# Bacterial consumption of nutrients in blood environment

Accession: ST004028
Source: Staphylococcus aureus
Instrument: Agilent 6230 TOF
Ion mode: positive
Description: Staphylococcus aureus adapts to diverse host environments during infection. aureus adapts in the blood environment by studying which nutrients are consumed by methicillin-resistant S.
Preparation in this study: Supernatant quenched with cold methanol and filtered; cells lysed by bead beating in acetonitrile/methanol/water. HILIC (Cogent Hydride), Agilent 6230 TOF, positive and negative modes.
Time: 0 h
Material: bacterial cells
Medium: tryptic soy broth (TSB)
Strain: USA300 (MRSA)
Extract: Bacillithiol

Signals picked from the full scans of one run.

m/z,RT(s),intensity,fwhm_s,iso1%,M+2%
79.989,285,1.2e5,162,-,-
97.005,285,8.1e4,126,-,-
478.326,288,3.1e5,35,39,-
87.055,288,6.1e4,94,-,-
282.124,291,3.8e5,16,15,-
298.101,291,8.2e4,15,20,-
239.228,292,4.3e4,104,-,-
204.091,296,4.8e4,15,-,-
82.034,297,4.7e4,132,-,-
468.444,298,9.3e4,33,33,9
736.544,299,4.1e4,126,62,-
111.066,301,5.5e4,110,-,-
183.164,301,4.8e4,82,-,-
516.248,302,5.6e4,76,-,-
532.419,303,5.2e4,229,-,-
69.045,305,4.3e4,94,-,-
268.108,310,4.0e5,13,-,-
132.140,310,1.2e5,83,-,-
152.061,316,1.7e5,13,7,-
174.041,318,9.8e4,14,8,-
440.414,320,1.7e5,30,31,-
146.070,325,1.7e5,99,-,-
173.080,325,1.4e5,119,-,-
355.285,325,3.9e4,229,27,-
105.042,326,3.2e6,97,-,-
122.058,326,3.0e6,132,6,-
64.016,326,2.1e6,132,3,-
81.031,326,1.1e6,133,-,-
163.086,326,2.8e5,98,-,-
76.076,327,1.9e6,161,4,-
139.074,329,6.9e5,132,-,-
214.256,338,4.2e4,27,21,-
482.278,339,4.1e4,305,-,-
265.089,341,7.2e5,19,12,6
287.072,341,1.3e5,18,-,-
205.100,341,1.2e5,17,-,-
120.087,343,5.3e4,11,-,-
166.088,344,9.9e5,18,11,-
224.132,344,7.7e4,19,17,-
464.073,344,3.5e4,19,-,-
134.045,347,1.1e6,19,5,-
175.073,347,1.7e5,19,-,-
192.089,347,1.0e5,19,-,-
88.040,347,4.1e4,19,-,-
74.024,347,4.1e4,19,-,-
182.085,348,4.5e4,19,-,-
333.032,348,4.1e4,14,-,-
178.011,350,4.6e4,21,-,-
538.384,355,4.6e4,249,37,-
150.060,363,4.3e5,13,7,-
207.116,363,2.2e5,30,18,-
226.087,365,3.6e4,12,-,-
132.102,366,5.6e6,17,8,-
190.146,366,5.8e5,17,12,-
86.096,366,4.9e5,16,-,-
261.128,366,1.6e5,14,17,-
574.062,366,5.2e4,22,21,-
148.062,367,5.8e6,13,6,-
173.131,367,1.9e6,16,10,1
317.100,367,2.5e5,9,12,-
102.056,367,1.5e5,12,-,-
170.044,367,1.4e5,9,6,-
192.027,367,9.3e4,22,7,-
383.046,367,8.3e4,22,14,-
186.018,367,7.7e4,9,-,-
295.121,367,7.5e4,6,-,-
223.116,367,5.9e4,16,17,-
186.055,367,4.2e4,8,13,-
189.090,368,2.6e5,14,10,-
130.051,368,1.8e5,13,7,-
84.044,368,1.5e5,13,-,-
206.106,368,1.2e5,13,-,-
230.116,369,4.2e4,9,20,-
222.116,370,2.8e5,14,-,-
361.063,370,1.2e5,22,-,-
552.080,370,7.7e4,21,19,-
191.088,372,7.9e4,14,-,-
231.173,372,7.7e4,22,21,-
430.248,373,6.9e5,18,25,5
367.242,377,4.7e5,144,27,-
228.235,381,9.5e4,20,16,-
173.081,382,1.2e5,27,-,-
188.201,382,7.8e4,15,-,-
118.086,386,2.2e6,14,-,-
159.114,386,4.3e5,14,-,-
72.080,386,2.6e5,13,-,-
176.130,386,1.8e5,14,12,-
180.102,386,1.4e5,33,-,-
272.190,387,1.4e5,19,-,-
537.398,389,1.9e5,25,35,-
559.520,389,7.5e4,27,40,9
188.130,392,7.5e5,13,-,-
106.045,392,1.9e5,33,3,-
179.118,392,1.2e5,14,-,-
471.109,392,1.2e5,27,-,-
120.067,392,1.0e5,8,-,-
146.115,392,9.5e4,18,-,-
140.077,392,5.1e4,33,-,-
261.143,392,5.0e4,26,-,-
189.129,393,1.2e5,10,-,-
358.984,393,4.1e4,26,17,62
415.047,394,1.3e5,26,-,-
417.044,394,8.5e4,26,20,16
58.065,394,7.8e4,11,-,-
144.982,395,2.9e5,13,5,46
138.091,395,1.3e5,13,-,-
473.107,395,7.5e4,27,23,17
406.334,395,5.4e4,26,-,-
131.961,395,4.2e4,14,-,-
282.124,396,6.2e4,12,-,-
206.087,396,3.9e4,9,-,-
280.096,397,5.7e4,4,-,-
865.627,397,4.4e4,10,52,-
90.055,398,2.5e6,9,4,-
131.082,398,7.7e5,9,-,-
148.097,398,3.3e5,10,8,-
330.231,398,9.4e4,12,26,-
229.158,398,7.6e4,9,-,-
132.091,398,5.3e4,6,-,-
116.070,399,1.9e6,6,-,-
174.114,399,2.1e5,8,-,-
157.099,399,1.9e5,6,-,-
70.065,399,1.1e5,9,-,-
204.090,399,4.6e4,7,-,-
158.099,399,3.7e4,8,-,-
171.152,400,1.0e6,10,11,1
178.075,400,5.7e5,10,-,-
113.071,400,2.1e5,10,7,-
679.514,400,2.0e5,9,43,11
156.139,400,1.2e5,8,-,-
134.108,400,4.8e4,5,-,-
153.065,400,4.6e4,6,-,-
933.445,400,3.7e4,6,56,-
104.070,401,5.5e6,8,-,-
145.098,401,9.3e5,9,-,-
162.113,401,4.9e5,9,-,-
136.063,401,1.5e5,11,7,-
160.109,402,7.1e5,9,10,-
134.031,402,7.5e4,7,-,-
254.130,402,4.8e4,8,21,-
193.099,402,4.1e4,5,-,-
316.216,403,4.5e5,9,18,4
248.225,403,1.4e5,7,16,-
752.602,403,7.2e4,8,45,15
230.166,403,7.1e4,7,-,-
464.233,403,4.5e4,9,-,-
136.108,403,3.8e4,6,-,-
701.497,404,1.6e6,15,45,10
130.098,404,8.2e5,10,-,-
194.120,404,1.5e5,11,-,-
738.561,404,5.4e4,7,43,-
112.086,404,4.4e4,10,-,-
210.223,404,4.3e4,8,-,-
360.243,404,4.1e4,9,22,-
195.119,404,4.0e4,9,-,-
186.162,405,2.5e5,7,12,-
87.091,405,4.1e4,20,-,-
176.139,405,3.7e4,6,-,-
178.135,406,1.1e6,8,13,-
183.164,406,1.9e5,8,15,-
185.154,406,8.8e4,8,-,-
74.097,407,1.7e7,13,5,-
115.123,407,4.2e5,12,9,-
132.139,407,2.2e5,12,10,-
162.079,407,1.5e5,8,-,-
150.129,408,2.3e5,9,12,-
218.082,408,5.1e4,9,-,-
426.215,409,4.2e4,11,24,24
482.276,410,5.0e4,12,30,-
102.127,412,3.3e5,49,7,-
122.092,414,1.1e6,8,9,-
128.107,415,4.4e4,15,-,-
566.892,426,6.3e4,82,10,-
702.865,426,5.8e4,82,13,-
362.931,427,1.1e5,86,7,-
769.482,427,8.9e4,14,44,13
498.905,427,8.1e4,82,-,-
634.879,427,5.2e4,82,-,-
770.852,427,4.8e4,81,-,-
701.497,428,1.0e6,13,42,10
837.468,428,4.2e4,15,49,15
498.222,428,4.0e4,15,47,-
226.955,429,2.4e5,89,-,-
430.918,430,9.2e4,86,-,-
294.943,431,1.1e5,122,5,-
906.825,431,3.9e4,80,-,-
838.838,432,5.0e4,82,16,-
173.032,433,1.3e5,162,-,-
199.993,433,5.9e4,126,-,-
116.073,437,3.9e4,14,-,-
173.077,452,1.0e5,75,-,-
190.048,454,1.4e5,159,-,-
158.965,461,1.4e5,132,-,-
537.398,474,4.9e4,75,-,-
74.060,478,6.8e6,116,-,-
202.183,480,3.6e4,18,15,-
75.063,481,2.6e5,116,-,-
177.137,484,1.5e5,12,-,-
276.047,495,7.0e4,19,10,-
344.035,495,4.3e4,18,12,-
257.151,496,7.5e6,21,12,1
118.086,496,2.7e6,19,6,1
235.169,496,2.1e5,11,13,2
208.059,496,1.7e5,18,-,-
374.231,496,1.1e5,11,18,3
325.139,496,9.5e4,15,14,3
191.178,496,6.3e4,26,-,-
442.218,496,5.4e4,11,21,6
247.241,497,1.6e5,23,16,-
273.125,502,1.9e5,20,12,9
149.020,518,1.3e5,158,-,-
173.076,522,7.2e4,21,9,-
202.183,523,3.8e4,23,17,-
90.976,525,4.0e5,157,1,-
132.003,525,3.0e5,157,-,-
138.044,525,4.7e4,15,-,-
471.109,525,4.2e4,27,-,-
141.110,525,4.1e4,14,-,-
415.047,526,4.2e4,27,-,-
177.137,528,3.0e5,28,-,-
257.151,540,8.3e6,20,12,2
140.070,540,2.8e6,25,6,1
235.169,540,5.3e5,11,11,2
181.097,540,3.3e5,28,9,2
208.059,540,2.2e5,16,7,-
198.113,540,1.9e5,27,11,-
325.139,540,1.1e5,14,13,-
442.218,540,8.5e4,12,20,6
275.125,540,6.4e4,19,-,-
118.086,541,5.3e6,17,6,1
191.178,541,4.0e5,17,11,1
374.231,541,2.7e5,12,16,3
247.242,541,2.6e5,18,16,2
491.309,541,1.4e5,10,25,5
276.047,541,7.7e4,16,9,-
344.035,541,4.4e4,17,10,-
559.296,541,3.9e4,10,26,-
273.125,544,7.7e5,19,12,-
927.661,546,1.7e5,13,57,18
294.216,546,1.3e5,20,18,-
156.044,554,1.1e6,18,7,8
177.137,554,3.4e5,18,-,-
475.331,563,2.9e5,14,56,-
509.324,563,4.0e4,15,57,-
483.318,564,1.4e5,14,56,-
415.047,566,5.2e4,124,22,-
130.160,569,2.1e6,190,-,-
471.110,570,4.6e4,98,-,-
131.162,572,2.1e5,195,-,-
202.183,572,9.8e4,27,14,-
74.097,573,8.2e6,179,5,-
371.247,575,1.2e5,35,22,6
162.112,583,4.9e4,18,-,-
399.126,592,9.4e4,67,22,-
106.950,592,7.6e4,54,-,-
189.055,592,6.5e4,79,-,-
97.005,593,1.2e6,76,4,8
138.035,593,2.2e5,69,-,-
147.979,593,4.4e4,56,-,-
79.990,594,1.7e6,75,3,8
155.052,594,7.1e4,77,-,-
121.016,597,1.4e5,74,-,-
60.077,598,1.5e5,25,-,-
229.135,602,7.4e4,26,-,-
146.113,607,4.2e4,10,-,-
257.106,610,4.9e4,26,16,-
553.373,619,8.3e4,68,-,-
254.165,623,4.6e5,27,14,3
102.126,626,2.1e5,149,-,-
106.080,637,6.1e4,51,-,-
171.187,637,3.6e4,191,-,-
115.123,639,1.1e5,181,-,-
60.077,645,2.1e5,21,-,-
257.105,647,1.5e5,12,15,-
235.125,647,4.5e4,14,-,-
273.080,647,4.3e4,12,-,-
298.132,647,4.1e4,12,22,-
104.107,649,2.7e6,18,-,-
132.140,651,7.1e4,181,-,-
223.078,657,2.3e5,7,11,7
90.091,660,5.9e4,122,-,-
87.090,660,4.2e4,147,-,-
173.080,662,1.1e5,147,9,-
101.072,663,4.2e5,183,-,-
104.107,673,4.7e6,9,-,-
141.114,679,2.8e5,50,10,-
264.106,679,5.2e4,13,-,-
149.130,681,2.9e5,66,13,-
230.188,686,6.3e4,8,-,-
131.117,691,1.1e5,128,-,-
247.169,692,5.1e4,22,16,-
424.197,693,4.9e4,13,25,-
230.187,697,6.6e4,5,-,-
87.055,701,3.6e4,179,-,-
69.045,702,3.6e4,180,-,-
156.076,706,8.2e4,13,-,-
134.118,709,6.0e4,175,-,-
133.088,710,7.7e4,51,-,-
229.158,713,1.6e5,24,-,-
292.202,718,6.6e4,8,-,-
175.121,719,1.0e6,11,8,-
296.122,719,9.5e4,8,-,-
197.114,719,8.3e4,26,14,-
174.126,723,1.6e5,11,-,-
147.114,724,8.9e5,12,9,-
130.088,724,6.1e4,14,-,-
194.121,725,6.2e4,179,-,-
61.053,725,3.7e4,86,-,-
169.088,726,3.6e4,104,-,-
129.102,729,5.5e4,58,-,-
178.126,729,5.4e4,170,-,-
164.090,729,4.5e4,161,-,-
181.101,729,4.2e4,9,-,-
188.142,730,9.1e5,8,10,1
121.117,730,7.6e4,57,-,-
83.060,730,6.4e4,120,-,-
181.065,730,5.6e4,9,-,-
143.119,730,4.8e4,54,-,-
61.028,730,4.7e4,59,-,-
179.091,731,4.0e4,17,-,-
356.331,733,3.6e4,12,-,-
110.020,734,1.8e5,10,-,-
89.507,734,9.5e4,10,-,-
94.571,734,6.9e4,8,-,-
118.530,734,4.9e4,11,-,-
67.022,735,6.1e4,19,-,-
94.546,735,5.9e4,23,-,-
114.018,735,5.4e4,9,-,-
182.989,735,5.0e4,10,-,-
144.983,735,4.7e4,193,-,-
95.045,735,4.7e4,17,-,-
82.998,735,4.0e4,11,-,-
190.983,735,3.8e4,8,-,-
224.015,735,3.6e4,11,-,-
94.045,736,2.6e5,21,-,-
103.054,736,2.0e5,21,9,-
75.529,736,1.3e5,19,-,-
73.532,736,1.3e5,19,-,-
103.552,736,1.3e5,18,-,-
91.546,736,1.0e5,23,-,-
82.540,736,1.0e5,20,-,-
83.042,736,9.8e4,16,-,-
131.567,736,9.7e4,5,17,-
315.305,736,6.7e4,12,22,-
61.526,736,4.4e4,18,-,-
75.013,736,4.2e4,25,-,-
185.068,737,4.1e5,30,-,-
243.104,737,2.3e5,33,-,-
168.052,737,1.5e5,29,-,-
245.116,737,1.1e5,30,-,-
231.109,737,1.0e5,14,-,-
187.074,737,8.0e4,31,-,-
228.105,737,7.6e4,9,-,-
241.035,737,4.1e4,7,-,-
299.048,737,4.0e4,8,-,-
226.093,738,1.8e5,31,-,-
127.029,738,1.5e5,30,-,-
186.067,739,1.2e5,30,-,-
214.095,739,7.9e4,30,-,-
226.015,739,5.5e4,12,-,-
112.018,739,4.8e4,14,-,-
91.508,739,4.5e4,22,-,-
184.988,739,4.4e4,13,-,-
151.036,739,3.7e4,36,-,-
315.028,741,9.8e4,25,-,-
176.041,741,6.1e4,25,-,-
135.014,741,5.4e4,26,-,-
184.549,742,8.1e4,26,-,-
227.089,742,6.1e4,4,-,-
193.057,742,5.7e4,27,-,-
298.013,743,5.1e4,25,-,-
164.036,743,4.0e4,26,29,-
94.570,743,3.9e4,5,-,-
134.058,743,3.6e4,48,-,-
261.104,745,1.6e5,33,14,-
230.074,745,1.5e5,31,-,-
244.094,745,1.5e5,30,-,-
208.043,745,1.0e5,27,-,-
167.015,745,9.2e4,32,-,-
203.059,745,5.1e4,32,-,-
289.100,745,4.1e4,34,-,-
225.058,746,4.8e5,32,-,-
213.056,746,8.5e4,29,-,-
272.964,746,6.6e4,24,-,-
172.027,746,6.5e4,23,15,-
221.560,746,4.1e4,24,-,-
217.044,746,3.9e4,49,-,-
184.031,747,4.7e5,30,-,-
122.548,747,8.6e4,46,-,-
71.952,747,7.8e4,49,-,-
61.011,747,7.0e4,11,-,-
263.088,747,3.6e4,47,-,-
259.089,748,1.2e6,47,14,-
201.047,748,1.2e6,32,10,-
242.074,748,1.1e6,32,-,-
143.003,748,8.3e5,30,6,3
84.960,748,2.4e5,30,-,-
331.006,748,1.5e5,26,12,-
247.090,748,1.3e5,32,15,13
192.539,748,1.2e5,24,-,-
